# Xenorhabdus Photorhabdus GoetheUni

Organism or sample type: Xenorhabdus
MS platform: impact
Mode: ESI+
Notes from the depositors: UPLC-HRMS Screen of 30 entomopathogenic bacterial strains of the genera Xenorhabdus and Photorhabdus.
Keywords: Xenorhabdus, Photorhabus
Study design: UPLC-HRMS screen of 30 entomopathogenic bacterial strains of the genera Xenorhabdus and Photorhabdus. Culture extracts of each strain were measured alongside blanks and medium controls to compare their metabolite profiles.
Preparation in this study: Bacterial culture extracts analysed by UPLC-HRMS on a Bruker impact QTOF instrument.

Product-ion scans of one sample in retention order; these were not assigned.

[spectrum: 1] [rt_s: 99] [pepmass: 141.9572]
mass/charge,height
97.0358,9
97.9672,17
101.9490,9
105.0678,8
108.9910,9
109.9462,10
113.0282,10
115.0532,100
117.0549,36
118.0599,12
119.1437,10
120.0436,22
126.0444,11
127.0501,13
127.9618,8
128.0485,24
128.9627,9
129.0535,10
//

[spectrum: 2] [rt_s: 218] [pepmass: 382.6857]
mass/charge,height
102.0532,16
129.1010,12
130.0847,9
147.1113,17
167.0815,33
185.0920,12
195.0764,27
196.0602,27
217.1333,21
226.1552,11
244.1651,100
245.1683,13
259.0750,24
277.0844,9
341.6822,28
342.1844,9
350.6862,8
382.6867,14
//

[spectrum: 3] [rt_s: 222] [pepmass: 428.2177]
mass/charge,height
101.0689,6
183.1483,6
217.1179,36
269.1062,9
296.1602,11
302.1457,5
314.1705,21
314.8323,5
315.1691,4
324.6573,8
356.1797,14
380.1714,47
380.6732,20
397.1635,4
422.2144,100
422.8818,28
423.2138,10
428.2176,7
//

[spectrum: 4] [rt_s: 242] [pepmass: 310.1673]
mass/charge,height
104.0509,96
110.0693,9
120.0796,22
129.1007,25
130.0488,19
130.0843,12
147.1115,25
206.0993,9
217.1328,24
226.1537,17
244.1295,8
244.1647,100
245.1292,17
245.1682,11
251.1213,23
279.1167,16
286.1645,8
308.1031,26
//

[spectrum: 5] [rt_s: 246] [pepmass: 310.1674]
mass/charge,height
104.0509,100
105.0551,5
120.0792,20
129.1008,18
130.0484,7
130.0847,13
147.1119,27
181.0759,7
217.1338,28
218.1350,5
226.1549,15
244.1653,98
245.1291,20
245.1488,14
245.1665,11
251.1213,15
279.1164,8
286.1645,7
//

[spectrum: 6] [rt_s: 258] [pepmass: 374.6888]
mass/charge,height
102.0532,10
104.0511,13
120.0787,5
129.1009,12
130.0851,6
147.1118,20
167.0813,71
168.0847,8
185.0918,37
215.0850,11
217.1333,20
226.1546,10
233.0952,32
243.0790,4
244.1650,100
245.1284,11
245.1484,14
245.1680,13
//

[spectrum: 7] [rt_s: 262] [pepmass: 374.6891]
mass/charge,height
102.0533,10
104.0512,10
129.1008,10
130.0849,5
147.1116,18
167.0815,71
168.0840,6
185.0918,33
215.0847,11
217.1330,21
226.1547,9
233.0952,34
243.0795,6
244.1653,100
245.1291,9
245.1490,13
245.1677,11
261.0899,5
//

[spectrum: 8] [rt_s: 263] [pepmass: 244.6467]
mass/charge,height
98.0581,12
103.0521,5
112.0243,2
120.0793,92
121.0835,9
125.0695,3
126.0765,2
129.1014,3
130.0638,5
131.0488,5
148.0748,6
153.0649,7
154.0725,100
155.0754,8
172.1118,17
200.1070,3
217.1332,21
218.1366,4
//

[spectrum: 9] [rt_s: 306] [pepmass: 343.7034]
mass/charge,height
112.0850,16
120.0797,11
127.0855,6
142.0964,29
155.0800,7
156.0931,12
157.1078,9
169.1089,14
186.1346,8
197.1023,13
198.1485,9
214.1296,51
215.1328,6
217.1331,9
226.1435,7
229.1543,100
230.1570,9
311.1825,13
//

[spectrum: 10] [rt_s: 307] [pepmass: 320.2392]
mass/charge,height
116.0691,27
117.0714,3
120.0793,3
128.1053,3
129.1014,13
144.0797,2
147.1108,4
180.0760,4
204.1236,4
275.2086,3
277.1366,2
282.1916,5
305.1313,3
307.1375,2
313.2320,3
314.2342,7
318.1235,100
320.2392,17
//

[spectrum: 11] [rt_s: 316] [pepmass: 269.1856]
mass/charge,height
95.0472,29
100.0746,22
105.0304,27
117.0557,19
120.0791,50
122.0954,21
124.1115,65
128.1066,36
129.1002,100
144.0794,61
145.0762,24
147.1134,21
162.0841,22
203.0839,25
227.0811,25
230.1883,22
234.2198,42
252.2319,62
//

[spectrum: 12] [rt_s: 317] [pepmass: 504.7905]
mass/charge,height
116.0690,39
129.1003,10
173.1278,13
183.1487,7
201.1238,9
213.0871,7
217.0971,7
229.0965,20
229.1540,12
230.1133,100
231.1152,8
244.1294,12
323.9126,10
484.8659,98
485.3663,47
485.8680,22
502.2901,7
503.2109,9
//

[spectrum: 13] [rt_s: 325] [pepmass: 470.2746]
mass/charge,height
116.0692,13
129.1015,6
200.0696,21
211.1446,7
213.1213,5
215.1402,7
217.0970,100
217.1341,11
218.0994,10
226.1563,5
229.1540,80
230.1577,9
244.1281,5
244.1647,28
245.1296,8
263.1390,9
404.7261,6
470.2732,12
//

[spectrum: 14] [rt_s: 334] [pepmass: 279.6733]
mass/charge,height
97.0999,28
103.0528,26
110.0696,68
118.0636,40
128.1040,35
129.0999,100
130.0846,33
140.0809,26
144.0798,55
149.0223,24
203.0854,28
215.0806,42
220.0890,36
238.1170,25
262.2172,30
266.2469,25
269.0899,31
270.2018,25
//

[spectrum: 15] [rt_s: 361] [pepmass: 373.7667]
mass/charge,height
120.0779,6
129.1013,16
144.0792,81
145.0819,8
155.0811,6
186.0420,7
187.0500,14
200.0701,11
217.0966,29
218.1006,5
228.0768,42
229.1538,27
240.0763,11
314.1703,7
323.9165,5
355.1421,10
371.1508,100
372.1531,35
//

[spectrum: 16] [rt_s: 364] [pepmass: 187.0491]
mass/charge,height
95.0300,61
95.0834,4
96.0314,4
96.9585,3
97.9675,7
98.9324,4
100.9315,6
104.0469,4
108.9464,3
118.9407,9
118.9646,5
128.9347,4
129.9436,4
140.0479,4
143.0562,5
154.9658,4
157.0838,4
187.0504,100
//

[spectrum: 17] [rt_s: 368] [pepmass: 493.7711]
mass/charge,height
116.0691,100
117.0710,7
136.0737,9
183.1491,11
211.1436,6
229.1543,12
235.1440,14
260.1836,8
263.1379,9
316.2209,8
330.2191,7
333.1215,15
337.2227,13
365.2166,16
399.2011,9
409.2937,8
435.2897,9
435.7931,8
//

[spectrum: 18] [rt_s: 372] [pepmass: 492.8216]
mass/charge,height
116.0689,100
117.0721,5
183.1496,9
211.1445,6
229.1534,7
260.1828,13
316.2228,28
316.7240,9
326.2068,5
330.2206,32
330.7224,14
370.2362,5
378.7491,7
409.2924,5
421.2913,11
435.2899,23
435.7906,8
492.8217,78
//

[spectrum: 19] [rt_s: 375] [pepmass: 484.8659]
mass/charge,height
116.0693,18
129.1008,16
144.0807,10
169.1347,9
188.1431,11
197.1286,7
215.1384,55
217.0976,11
229.1560,13
245.1303,8
245.1620,8
263.1375,19
273.1593,19
295.1895,8
360.1919,25
374.2050,25
476.3582,8
484.8641,100
//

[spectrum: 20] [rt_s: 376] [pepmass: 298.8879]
mass/charge,height
100.0747,9
101.1060,8
112.0729,7
117.0672,6
129.1011,81
130.0853,21
133.0842,8
143.0705,8
144.0791,29
145.0846,10
147.1127,11
167.0603,8
172.0755,35
200.0714,100
201.0723,14
217.0973,31
229.0605,6
257.1989,8
//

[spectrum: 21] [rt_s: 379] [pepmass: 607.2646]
mass/charge,height
144.0795,20
161.1073,5
171.1486,3
199.1440,4
213.0656,23
214.0712,5
215.0795,3
233.0916,47
234.0953,7
235.1072,15
236.1087,3
245.1147,4
271.1072,4
344.1807,7
429.1559,5
447.1660,100
448.1686,24
449.1713,5
//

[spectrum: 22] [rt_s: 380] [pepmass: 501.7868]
mass/charge,height
116.0690,16
120.0786,12
136.0742,32
155.0788,10
171.1486,11
183.1504,10
185.1647,34
213.1593,40
217.1324,12
229.1545,100
230.1126,9
230.1577,15
245.1284,20
286.1756,17
383.2280,66
395.7111,10
399.2031,9
501.7868,12
//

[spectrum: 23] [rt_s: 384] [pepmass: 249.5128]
mass/charge,height
95.0852,6
97.0981,7
107.0843,7
120.0798,6
121.0991,6
128.0689,19
129.1006,100
130.0632,15
130.0850,9
130.1050,7
144.0807,10
147.1131,5
216.1340,5
230.1904,15
234.2210,5
238.1557,6
240.1701,11
243.1624,7
//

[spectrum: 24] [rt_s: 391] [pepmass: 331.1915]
mass/charge,height
95.0828,4
105.0681,5
117.0677,5
129.1007,42
132.1006,3
143.0708,4
144.0796,100
145.0829,6
147.1125,4
184.1324,5
188.1186,11
212.1289,3
217.0942,3
222.1602,3
238.1540,3
257.1961,3
275.2088,4
331.1912,13
//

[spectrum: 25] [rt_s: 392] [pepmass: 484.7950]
mass/charge,height
120.0796,17
132.1003,85
279.1708,16
296.1963,10
297.1863,100
297.6876,28
298.1782,21
342.1808,15
345.7122,82
346.2148,23
376.2227,11
395.2640,9
397.2431,39
398.2483,8
419.2465,13
473.2758,32
474.2789,8
484.7959,12
//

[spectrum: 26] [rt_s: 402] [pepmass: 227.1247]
mass/charge,height
97.9699,41
103.0506,26
115.9359,31
117.0548,43
119.0466,100
121.0640,59
124.9691,27
125.0698,45
128.9359,27
130.0626,48
144.0799,72
145.0876,37
154.1607,30
165.0557,49
166.0582,34
181.0972,45
200.0680,26
224.1261,24
//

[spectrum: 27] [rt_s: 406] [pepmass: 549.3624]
mass/charge,height
116.0687,26
120.0787,21
129.1009,27
136.0752,21
144.0797,20
155.0804,15
183.1490,25
200.0705,33
213.0646,18
217.0959,71
218.1015,16
229.1541,100
235.1075,20
244.1271,18
245.1286,15
282.1241,18
326.2072,19
383.2319,21
//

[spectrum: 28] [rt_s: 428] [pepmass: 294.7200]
mass/charge,height
95.0834,7
97.0626,7
97.0997,15
107.0465,6
117.0689,8
129.1011,100
130.0845,11
130.1036,7
142.0688,6
144.0790,72
147.1110,19
187.0889,8
215.0821,38
216.0854,9
216.1339,7
217.0937,6
258.1911,7
275.2070,8
//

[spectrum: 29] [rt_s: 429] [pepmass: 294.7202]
mass/charge,height
95.0821,5
97.0623,5
97.1001,7
109.1024,4
115.0503,4
129.1006,100
130.0623,5
130.0845,15
135.1142,5
143.0724,4
144.0794,55
147.1118,14
170.0571,4
182.1256,5
215.0812,57
216.0850,11
216.1318,8
275.2078,10
//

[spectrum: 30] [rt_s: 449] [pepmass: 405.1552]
mass/charge,height
129.1002,7
144.0801,3
189.0673,3
200.0702,3
215.0824,5
216.0868,2
227.0814,21
228.0849,3
243.0758,14
267.1128,8
269.0917,2
284.1379,3
294.1235,48
295.1076,76
296.1116,10
312.1335,100
313.1354,21
314.1412,4
//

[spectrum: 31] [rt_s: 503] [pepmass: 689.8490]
mass/charge,height
102.0657,16
120.0794,31
124.0800,32
131.0874,16
133.0848,100
146.0930,33
148.0597,33
153.0991,21
159.0913,48
170.0609,20
173.1268,23
177.1134,27
200.1439,18
261.1570,26
272.1747,55
300.1714,22
615.8312,18
689.8533,27
//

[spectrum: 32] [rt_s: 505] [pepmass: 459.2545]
mass/charge,height
102.0527,5
120.0795,25
130.0482,4
133.0836,4
144.0799,100
145.0826,13
147.0755,4
148.0597,4
157.0851,4
173.1069,49
174.1078,11
233.1669,13
316.1804,55
317.1820,10
318.1841,7
403.1783,5
446.2240,4
459.2544,96
//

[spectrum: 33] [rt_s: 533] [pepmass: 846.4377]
mass/charge,height
119.0842,30
120.0890,1
129.0504,1
133.0854,2
135.0797,10
147.0666,1
281.1372,6
282.1410,1
415.2105,31
416.2131,9
417.2237,1
432.2384,3
437.1931,100
438.1967,10
//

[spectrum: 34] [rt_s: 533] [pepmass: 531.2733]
mass/charge,height
101.0575,11
102.0655,40
103.0742,18
109.0738,24
119.0832,28
120.0873,12
124.0787,32
129.0883,13
131.0688,11
131.0857,29
133.0840,100
138.0948,17
146.0929,20
160.1079,28
177.1117,40
191.1249,13
202.1179,10
437.1921,16
//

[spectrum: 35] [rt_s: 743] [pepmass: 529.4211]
mass/charge,height
156.1482,100
157.1518,9
266.2829,1
394.3777,48
395.3810,11
396.3848,2
//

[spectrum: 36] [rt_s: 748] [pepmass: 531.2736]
mass/charge,height
111.0416,2
112.0849,2
119.0838,100
120.0873,9
129.0522,2
133.0635,10
134.0660,2
135.0794,5
141.1121,13
156.1478,18
157.1517,1
207.0990,1
263.1276,6
266.2809,2
394.3789,5
395.3852,2
531.2725,1
//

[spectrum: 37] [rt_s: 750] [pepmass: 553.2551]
mass/charge,height
111.0432,2
119.0839,37
120.0878,14
121.0905,2
129.0515,1
129.9854,1
133.0637,4
133.0830,1
134.0675,1
135.0802,1
226.9501,2
255.1386,1
263.1272,4
264.1298,6
265.1324,1
398.2045,2
419.1836,5
553.2556,100
//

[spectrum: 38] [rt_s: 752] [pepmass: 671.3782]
mass/charge,height
112.0848,25
119.0842,19
133.0632,5
133.0856,7
141.1121,100
142.1168,6
163.1119,5
267.1219,32
323.1849,32
324.1894,6
415.1756,12
433.1848,17
489.2500,9
527.3043,8
531.2736,18
532.2763,6
545.3091,11
669.3353,7
//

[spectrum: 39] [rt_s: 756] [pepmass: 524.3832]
mass/charge,height
95.0836,13
109.1001,12
239.2368,75
240.1293,27
313.2733,66
314.2763,13
331.2845,11
358.2439,14
358.7470,13
359.2441,100
359.7450,51
360.2430,49
360.7436,27
361.2404,14
387.2022,17
405.2124,24
479.2511,31
481.2466,11
//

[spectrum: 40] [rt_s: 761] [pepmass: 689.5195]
mass/charge,height
103.0747,8
226.9495,46
265.1600,9
295.1176,10
314.2737,8
331.2878,11
353.2660,75
354.2690,100
355.1958,25
355.2741,59
358.7473,7
359.2444,34
359.7430,14
362.9286,9
407.2433,8
524.3818,11
685.4393,9
687.4420,7
//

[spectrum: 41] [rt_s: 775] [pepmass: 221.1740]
mass/charge,height
95.0839,40
96.9356,100
97.9417,43
99.9673,23
105.0677,20
110.0960,25
114.9476,38
115.9364,21
115.9515,26
118.0527,50
124.9420,33
125.9490,36
131.0869,19
137.9627,61
138.9717,24
139.9379,19
140.9585,23
165.9763,32
//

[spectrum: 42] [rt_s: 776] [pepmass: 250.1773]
mass/charge,height
100.0723,23
105.0663,29
107.0843,34
107.9682,29
117.0567,40
118.0646,100
121.9862,33
128.9764,32
130.0640,48
141.1113,40
142.9986,32
145.0873,30
147.9583,23
163.9219,26
167.0581,28
230.1877,60
234.2211,65
235.2012,43
//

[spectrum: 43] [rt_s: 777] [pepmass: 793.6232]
mass/charge,height
158.9631,40
210.9053,17
221.1721,18
226.9510,100
250.1803,26
265.9626,17
281.0951,20
283.2622,44
306.7100,17
306.8979,20
313.2096,16
322.8659,14
362.9268,21
377.8839,14
388.8413,16
407.3041,18
408.3114,15
789.3672,17
//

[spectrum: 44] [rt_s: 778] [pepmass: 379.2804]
mass/charge,height
97.0969,30
106.9476,58
107.9644,100
120.0783,28
130.0641,26
133.0816,33
135.0777,41
147.0796,44
149.1300,36
158.9633,72
173.0168,41
184.8881,49
195.1255,27
208.9976,31
226.9466,30
267.9821,28
376.3539,26
379.2817,57
//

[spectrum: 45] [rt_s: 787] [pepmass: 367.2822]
mass/charge,height
95.0838,49
105.0688,30
107.0486,24
107.9662,30
118.0604,16
128.9568,20
129.9870,23
132.1037,26
166.9902,16
184.8859,30
185.8919,17
233.1050,17
276.8262,18
285.1746,15
305.8600,19
306.8769,15
311.2947,16
367.2807,100
//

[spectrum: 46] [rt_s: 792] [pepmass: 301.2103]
mass/charge,height
95.0839,3
100.0738,2
102.0891,11
103.0738,2
107.0833,2
116.1059,4
121.1003,1
124.1115,1
130.1222,2
144.1358,2
158.1552,1
256.2633,100
257.2659,20
258.2519,2
258.2713,3
298.3102,48
299.3137,15
301.2086,2
//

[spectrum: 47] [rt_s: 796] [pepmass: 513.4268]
mass/charge,height
120.0790,15
128.1161,6
156.1486,100
157.1513,9
158.9642,9
202.1335,17
203.1371,5
247.1910,17
248.1930,3
266.2833,21
267.2867,4
296.2932,5
366.3451,3
394.3790,27
395.3815,6
440.3656,5
485.4214,6
513.4285,11
//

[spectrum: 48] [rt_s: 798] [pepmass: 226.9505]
mass/charge,height
96.9358,100
97.9363,42
99.0058,20
113.9356,22
114.9456,67
116.9724,27
117.0562,49
117.9783,44
125.0703,43
126.9640,31
129.9698,22
130.0619,25
132.9578,25
137.9633,60
141.9367,19
142.9504,24
144.0790,67
157.9816,19
//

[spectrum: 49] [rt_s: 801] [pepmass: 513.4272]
mass/charge,height
113.1043,13
128.1167,15
133.0826,15
144.0793,46
145.0838,8
156.1485,100
157.1526,16
161.1074,8
177.1113,11
202.1333,28
202.1688,7
266.2829,12
296.2967,8
327.2026,8
394.3768,35
395.3831,10
399.3371,8
513.4324,17
//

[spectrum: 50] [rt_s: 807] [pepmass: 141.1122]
mass/charge,height
96.0758,17
100.0731,13
103.9545,25
105.0444,23
112.0844,100
115.0544,24
116.0560,29
117.0686,19
118.1236,21
119.0642,24
120.0455,30
121.9622,13
125.9579,16
127.0532,16
128.0482,21
131.9600,17
133.9579,19
141.1131,36
//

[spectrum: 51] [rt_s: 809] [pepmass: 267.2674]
mass/charge,height
95.0839,56
109.1001,33
115.9623,21
116.9688,49
118.9652,30
120.0795,19
124.1116,29
126.9657,100
128.9621,38
135.9657,37
141.9804,25
145.9613,37
157.9754,31
158.9825,64
189.9986,60
230.1903,47
235.2064,22
252.2317,54
//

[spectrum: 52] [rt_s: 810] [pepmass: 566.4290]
mass/charge,height
192.1096,21
226.9518,17
241.0204,11
254.1446,32
255.1427,11
267.2673,12
341.3086,5
362.9286,4
371.2260,6
386.2763,7
387.2751,100
387.7776,45
388.2750,42
388.7758,24
389.2745,9
389.7760,5
433.2455,5
507.2881,4
//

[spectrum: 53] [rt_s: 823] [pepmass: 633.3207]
mass/charge,height
119.0842,63
120.0867,18
129.0507,3
129.9844,3
130.0663,3
158.9632,7
194.1160,3
206.1156,4
220.1303,3
225.0922,5
226.9518,16
252.2342,2
265.9633,3
294.1595,2
580.3203,4
612.3480,3
631.4749,4
633.3220,100
//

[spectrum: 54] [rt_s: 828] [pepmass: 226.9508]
mass/charge,height
96.0847,30
96.9359,69
97.9415,56
114.9521,32
116.9700,33
117.0559,51
118.0604,58
119.0691,28
125.9454,30
127.9559,33
127.9742,36
130.0638,100
131.0761,30
137.9636,67
141.9340,81
144.0785,66
150.0305,29
155.9740,52
//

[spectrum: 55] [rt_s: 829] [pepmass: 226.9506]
mass/charge,height
96.0789,12
96.9354,100
97.9422,31
114.9463,41
116.9719,13
117.0566,20
118.0661,20
125.0704,14
127.9730,26
128.9778,12
129.9673,28
130.0674,12
131.0695,12
132.0783,21
132.9618,13
137.9634,49
156.9864,20
159.9426,18
//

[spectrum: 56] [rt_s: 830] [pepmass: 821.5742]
mass/charge,height
98.0693,5
112.0854,33
119.0839,54
120.0875,4
133.0625,3
135.0796,3
141.1124,100
142.1140,6
146.0947,2
226.9503,8
547.3998,2
588.4212,3
679.4540,5
681.4727,12
682.4768,8
722.4982,11
723.5062,6
724.5071,2
//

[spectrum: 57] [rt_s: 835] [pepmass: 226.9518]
mass/charge,height
96.9352,95
97.9357,51
98.9367,28
113.9314,32
114.0904,25
114.9476,81
117.0563,37
124.9432,41
126.9384,26
126.9673,45
130.0650,89
131.0716,27
137.9633,100
141.9332,75
142.9325,38
144.0780,41
149.0199,31
198.1160,32
//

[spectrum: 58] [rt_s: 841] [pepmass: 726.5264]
mass/charge,height
111.0422,4
119.0842,100
120.0873,11
129.0532,6
133.0630,3
135.0787,7
158.9631,1
226.9515,4
267.2685,2
413.3245,5
456.8402,1
547.3960,3
681.4716,11
682.4717,6
683.4809,2
722.4332,6
723.4296,2
726.5299,3
//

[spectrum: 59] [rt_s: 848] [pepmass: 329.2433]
mass/charge,height
95.0834,38
97.0632,20
103.0729,35
105.0326,33
109.0997,38
117.0902,16
121.0966,16
153.1295,16
156.1400,28
160.0403,18
184.1319,51
212.1287,22
213.1279,18
285.2789,23
303.2936,14
326.3792,42
327.3862,16
329.2424,100
//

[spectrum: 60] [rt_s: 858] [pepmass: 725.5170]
mass/charge,height
117.0889,18
119.0842,50
133.0846,100
145.1201,16
177.1112,65
210.1170,22
216.9208,16
221.1391,20
226.9518,82
369.2148,17
393.2966,30
469.9209,18
591.4793,17
592.8105,18
686.4526,18
687.4506,17
721.4327,20
725.5183,70
//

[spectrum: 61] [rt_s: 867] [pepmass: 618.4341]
mass/charge,height
117.0534,21
129.9842,17
133.0859,78
158.9643,46
161.0823,13
164.9228,18
166.0876,18
177.1136,26
205.1074,29
226.9512,100
243.9429,18
265.9628,41
281.2469,23
415.2537,19
554.3737,23
615.4411,16
615.5837,31
616.5790,23
//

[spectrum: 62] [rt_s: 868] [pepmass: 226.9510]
mass/charge,height
96.0413,31
96.9368,73
99.9662,28
108.9831,27
109.9644,29
117.0574,53
118.0619,59
118.0727,43
120.0505,31
126.0723,35
130.0648,100
141.9343,27
144.0786,32
145.0816,57
155.9747,29
169.9401,31
209.1482,31
223.1153,27
//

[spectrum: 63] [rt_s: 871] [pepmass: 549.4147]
mass/charge,height
101.0695,24
117.0898,9
133.0850,9
158.9644,60
162.9063,18
177.1115,10
226.9540,8
242.9268,6
409.3280,100
410.3305,58
411.3322,13
506.0712,6
543.3817,7
545.4017,11
546.4104,6
547.3729,5
547.4601,8
549.4218,9
//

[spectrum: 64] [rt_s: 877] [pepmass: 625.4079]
mass/charge,height
111.0428,5
119.0839,100
120.0876,12
133.0843,6
135.0804,5
158.9640,11
226.9509,24
265.9631,5
383.1402,6
439.2010,8
440.2080,6
489.4261,6
495.2649,30
496.2708,12
551.3299,24
552.3281,8
607.3906,17
608.3913,9
//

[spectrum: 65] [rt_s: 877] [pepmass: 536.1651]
mass/charge,height
129.9859,16
147.0645,42
149.0439,39
221.0843,11
239.0944,10
265.9625,15
281.0510,100
282.0526,26
283.0482,13
299.0607,67
300.0619,16
301.0590,9
326.9661,18
341.0164,13
359.0279,8
415.0360,27
503.1053,19
505.1068,9
//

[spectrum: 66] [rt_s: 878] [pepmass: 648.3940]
mass/charge,height
98.9804,13
107.9642,16
119.0842,37
120.0877,16
129.9863,21
133.0836,18
135.0003,9
158.9640,42
226.9521,86
242.9237,27
243.9406,27
265.9610,25
269.2466,8
443.3119,9
459.2796,8
607.3901,10
627.4183,16
648.3954,100
//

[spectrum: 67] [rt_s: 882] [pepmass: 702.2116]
mass/charge,height
119.0843,36
158.9645,22
223.0633,64
226.9512,74
266.9982,19
281.0512,30
297.0819,24
299.0620,24
341.0185,31
355.0699,100
356.0695,30
359.0290,18
362.9277,24
371.0998,62
372.1021,25
429.0884,38
430.0898,17
430.9150,19
//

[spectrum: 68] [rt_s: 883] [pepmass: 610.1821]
mass/charge,height
147.0647,10
149.0433,15
158.9651,5
221.0836,33
226.9526,8
239.0947,15
265.9628,9
267.0001,13
281.0512,25
285.0090,12
299.0612,17
355.0698,100
356.0708,32
357.0680,16
400.9851,10
415.0364,10
607.4164,6
610.1864,8
//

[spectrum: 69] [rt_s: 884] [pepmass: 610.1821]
mass/charge,height
147.0644,15
149.0438,12
221.0838,35
226.9520,8
239.0940,18
266.9988,18
267.9984,6
281.0512,29
282.0517,11
285.0081,14
299.0605,18
355.0695,100
356.0703,29
357.0676,24
400.9851,12
415.0365,7
489.0593,6
610.1851,11
//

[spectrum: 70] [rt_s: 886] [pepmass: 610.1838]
mass/charge,height
147.0648,13
149.0441,16
221.0839,31
222.0849,6
226.9507,5
239.0946,16
266.9991,12
281.0503,25
282.0518,6
285.0089,12
299.0620,15
355.0695,100
356.0704,30
357.0670,17
400.9846,10
401.9845,4
415.0362,13
610.1849,9
//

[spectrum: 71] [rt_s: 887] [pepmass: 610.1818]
mass/charge,height
147.0636,12
149.0439,13
221.0838,31
222.0853,6
239.0946,17
265.9630,4
266.9989,17
281.0508,17
282.0505,5
285.0091,12
299.0624,17
355.0698,100
356.0707,25
357.0679,18
400.9840,9
415.0367,9
489.0551,5
610.1835,8
//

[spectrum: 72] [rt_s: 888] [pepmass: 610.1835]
mass/charge,height
147.0645,13
149.0439,13
221.0848,32
222.0852,6
239.0948,18
266.9987,17
281.0511,21
282.0515,5
285.0096,12
299.0619,15
300.0611,6
355.0702,100
356.0702,28
357.0678,19
400.9865,9
401.9855,4
415.0375,12
610.1829,7
//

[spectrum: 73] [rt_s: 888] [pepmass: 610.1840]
mass/charge,height
147.0639,17
149.0435,15
221.0837,33
222.0859,7
239.0947,15
266.9990,17
267.9993,5
281.0509,20
282.0511,7
285.0091,12
299.0611,18
300.0609,4
355.0694,100
356.0699,28
357.0675,16
400.9846,11
415.0368,6
610.1840,7
//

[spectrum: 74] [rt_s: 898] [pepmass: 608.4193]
mass/charge,height
112.0860,2
129.9865,8
141.1125,4
158.9633,3
197.9736,2
200.9523,2
226.9513,13
265.9614,15
281.0495,4
299.0628,2
355.0700,11
356.0709,4
475.3162,4
531.3821,2
587.4419,6
588.4476,2
605.4226,4
608.4193,100
//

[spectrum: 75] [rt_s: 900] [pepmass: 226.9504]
mass/charge,height
96.0798,50
106.0624,43
108.9578,30
111.0346,31
116.9718,66
117.0552,58
118.0649,63
119.0696,42
126.9697,42
128.9616,32
130.0626,79
137.9615,37
143.0700,80
144.0806,100
157.0839,32
158.9673,38
164.1060,30
192.1750,52
//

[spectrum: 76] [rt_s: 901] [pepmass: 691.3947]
mass/charge,height
101.0680,1
129.9852,1
158.9627,2
216.9238,2
226.9513,13
227.1979,2
239.2351,3
265.9609,2
282.9515,1
309.2823,1
313.2725,2
314.2759,2
341.3039,4
362.9252,1
387.3117,1
549.4871,3
653.5693,1
691.3969,100
//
